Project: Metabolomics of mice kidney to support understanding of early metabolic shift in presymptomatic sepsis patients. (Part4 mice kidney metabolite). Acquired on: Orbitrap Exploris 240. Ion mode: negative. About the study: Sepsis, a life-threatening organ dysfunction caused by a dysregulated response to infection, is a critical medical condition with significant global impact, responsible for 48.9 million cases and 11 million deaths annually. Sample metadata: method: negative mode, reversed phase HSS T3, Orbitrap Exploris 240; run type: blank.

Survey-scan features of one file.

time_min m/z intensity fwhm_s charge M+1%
0.21 131.952 5.2e4 9 - -
0.21 180.982 4.8e4 23 - -
0.21 285.909 4.7e4 13 - -
0.21 466.817 4.5e4 10 - -
0.21 159.887 4.4e4 13 - -
0.21 320.864 4.4e4 8 - -
0.21 151.897 3.6e4 7 - -
0.21 301.885 3.4e4 13 - -
0.21 101.952 2.9e4 12 - -
0.21 290.854 2.8e4 12 - -
0.21 582.714 2.5e4 14 - -
0.21 497.813 2.4e4 8 - -
0.21 538.747 2.3e4 6 - -
0.21 276.874 2.3e4 13 - -
0.22 611.717 1.0e5 8 1 31
0.22 262.858 9.9e4 4 - -
0.22 362.875 9.8e4 7 1 31
0.22 349.868 9.6e4 8 - -
0.22 482.790 8.8e4 6 1 28
0.22 138.907 8.3e4 10 - -
0.22 334.864 7.9e4 6 - -
0.22 121.913 7.8e4 8 - -
0.22 330.888 7.7e4 6 - -
0.22 232.931 7.7e4 27 - -
0.22 210.885 6.6e4 11 - -
0.22 199.936 6.5e4 38 - -
0.22 100.904 6.1e4 8 - -
0.22 100.953 6.0e4 6 - -
0.22 197.890 5.9e4 10 - -
0.22 321.872 5.9e4 7 - -
0.22 263.866 5.7e4 11 - -
0.22 316.870 5.6e4 6 1 31
0.22 163.929 5.6e4 5 - -
0.22 509.797 5.3e4 10 - -
0.22 92.920 5.3e4 10 - -
0.22 340.854 5.1e4 6 - -
0.22 408.789 5.0e4 6 - -
0.22 252.829 4.9e4 6 - -
0.22 420.790 4.8e4 8 - -
0.22 492.794 4.6e4 10 - -
